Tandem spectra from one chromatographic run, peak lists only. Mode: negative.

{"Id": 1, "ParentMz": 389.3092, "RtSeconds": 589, "peaks": [[329.2889,1.000]]}

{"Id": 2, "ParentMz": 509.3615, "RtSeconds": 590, "peaks": [[126.9069,1.000]]}

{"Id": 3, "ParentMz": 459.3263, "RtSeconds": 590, "peaks": [[459.3282,1.000]]}

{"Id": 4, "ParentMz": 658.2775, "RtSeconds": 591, "peaks": [[126.9022,1.000],[284.2571,0.957]]}

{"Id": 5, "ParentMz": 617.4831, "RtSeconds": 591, "peaks": [[302.2176,0.200],[363.1855,0.858],[364.1865,0.629],[531.3707,0.673],[532.3732,0.800],[601.4536,1.000],[602.4526,0.493],[617.4784,0.356]]}

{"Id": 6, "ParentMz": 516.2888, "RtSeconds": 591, "peaks": [[371.6915,1.000],[459.3248,0.784]]}

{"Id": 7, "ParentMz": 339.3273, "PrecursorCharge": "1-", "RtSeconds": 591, "peaks": [[339.3274,1.000]]}

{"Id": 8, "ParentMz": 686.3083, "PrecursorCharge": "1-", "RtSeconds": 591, "peaks": [[312.2928,1.000],[456.2767,0.122],[476.2718,0.286],[496.2815,0.101],[641.5417,0.186],[641.5732,0.517],[642.5724,0.183]]}

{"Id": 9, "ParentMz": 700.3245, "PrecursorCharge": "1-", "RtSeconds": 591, "peaks": [[126.9036,0.045],[312.2908,1.000],[313.2947,0.158],[456.2708,0.120],[476.2737,0.127],[477.2822,0.070],[496.2776,0.091],[496.2854,0.089],[516.2865,0.118],[517.2906,0.052],[540.2782,0.048],[641.5731,0.316],[642.2133,0.042],[642.5753,0.123]]}

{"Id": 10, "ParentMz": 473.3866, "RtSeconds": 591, "peaks": [[473.3835,1.000]]}

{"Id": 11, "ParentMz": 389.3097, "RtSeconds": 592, "peaks": [[329.2856,1.000]]}

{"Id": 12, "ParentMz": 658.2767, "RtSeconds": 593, "peaks": [[215.0120,1.000],[284.2525,0.635],[611.3325,0.667]]}

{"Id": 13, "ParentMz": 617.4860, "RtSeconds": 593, "peaks": [[363.1837,1.000],[364.1887,0.243],[467.2279,0.103],[531.3729,0.446],[532.3747,0.203],[533.3781,0.129],[601.4495,0.710],[602.4472,0.266],[603.4457,0.107],[617.4805,0.196]]}

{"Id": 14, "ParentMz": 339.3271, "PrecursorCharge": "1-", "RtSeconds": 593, "peaks": [[339.2251,0.009],[339.3272,1.000],[339.3681,0.011]]}

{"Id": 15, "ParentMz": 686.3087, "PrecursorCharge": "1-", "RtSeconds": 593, "peaks": [[312.2895,1.000],[476.2785,0.241],[516.2874,0.337],[641.5743,0.680]]}

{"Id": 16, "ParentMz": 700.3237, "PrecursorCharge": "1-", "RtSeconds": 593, "peaks": [[216.9901,0.038],[312.2914,1.000],[313.2956,0.164],[456.2723,0.112],[476.2773,0.098],[477.2784,0.051],[496.2808,0.146],[497.2885,0.057],[516.2905,0.103],[540.2701,0.050],[641.5710,0.320],[642.5817,0.133]]}

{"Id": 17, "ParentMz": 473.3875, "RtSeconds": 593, "peaks": [[473.3853,1.000]]}

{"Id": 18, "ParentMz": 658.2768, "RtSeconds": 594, "peaks": [[284.2640,0.929],[312.2897,0.976],[327.3167,1.000]]}

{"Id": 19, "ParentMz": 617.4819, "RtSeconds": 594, "peaks": [[283.2627,0.177],[363.1845,1.000],[364.1871,0.306],[531.3737,0.821],[532.3727,0.187],[601.4496,0.469],[602.4503,0.239],[603.4465,0.091],[617.4828,0.438]]}

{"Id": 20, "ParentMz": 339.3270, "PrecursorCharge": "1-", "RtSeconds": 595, "peaks": [[321.3177,0.011],[339.3272,1.000]]}

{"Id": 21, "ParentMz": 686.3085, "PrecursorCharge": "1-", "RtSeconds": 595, "peaks": [[312.2892,1.000],[313.2839,0.265],[313.2961,0.478],[358.2818,0.157],[476.2728,0.173],[496.2783,0.217],[516.2758,0.173],[516.2903,0.193],[517.1713,0.197],[641.5720,0.944],[642.5667,0.361]]}

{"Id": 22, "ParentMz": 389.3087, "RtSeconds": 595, "peaks": [[329.2899,1.000],[330.2897,0.565]]}

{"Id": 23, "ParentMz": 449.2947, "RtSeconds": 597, "peaks": [[363.1829,1.000],[364.1852,0.328],[381.1965,0.105],[433.2589,0.585],[434.2611,0.178]]}

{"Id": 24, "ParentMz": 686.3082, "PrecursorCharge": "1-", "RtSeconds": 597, "peaks": [[312.2646,0.180],[312.2899,1.000],[313.2962,0.369],[476.2781,0.243],[580.2918,0.185],[641.5666,0.712],[642.5720,0.455]]}

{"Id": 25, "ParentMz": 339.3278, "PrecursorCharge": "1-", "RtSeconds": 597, "peaks": [[339.3274,1.000],[339.3597,0.022]]}

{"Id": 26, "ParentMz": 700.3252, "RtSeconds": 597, "peaks": [[284.9977,0.067],[305.0030,0.092],[312.2919,1.000],[313.2960,0.279],[314.2940,0.054],[436.2652,0.059],[476.2764,0.151],[477.2822,0.074],[496.2790,0.205],[497.2889,0.055],[510.9206,0.058],[516.2905,0.280],[521.4327,0.049],[641.5752,0.511],[642.5774,0.139]]}

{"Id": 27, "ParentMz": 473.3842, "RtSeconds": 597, "peaks": [[473.3860,1.000]]}

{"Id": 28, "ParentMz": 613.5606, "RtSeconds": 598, "peaks": [[283.2655,1.000],[284.2687,0.220],[533.3506,0.025],[534.3500,0.025]]}

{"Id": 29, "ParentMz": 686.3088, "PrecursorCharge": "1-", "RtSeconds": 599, "peaks": [[312.2917,0.483],[313.2919,0.232],[641.5759,1.000],[642.5715,0.236]]}

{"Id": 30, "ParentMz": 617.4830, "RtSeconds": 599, "peaks": [[255.2310,0.150],[283.2536,0.109],[283.2657,0.310],[284.2697,0.174],[285.2693,0.109],[363.1867,1.000],[364.1836,0.262],[531.3708,0.929],[532.3706,0.378],[533.3782,0.136],[601.4489,0.711],[602.4523,0.351],[617.4813,0.298]]}

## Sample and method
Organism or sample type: Asparagopsis taxiformis
Mass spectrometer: Bruker timsTOF
Sample: material: gametophyte thalli; time: Summer; sampling year: 2021; month: 8; temp: 29; fractiontype: I'
Data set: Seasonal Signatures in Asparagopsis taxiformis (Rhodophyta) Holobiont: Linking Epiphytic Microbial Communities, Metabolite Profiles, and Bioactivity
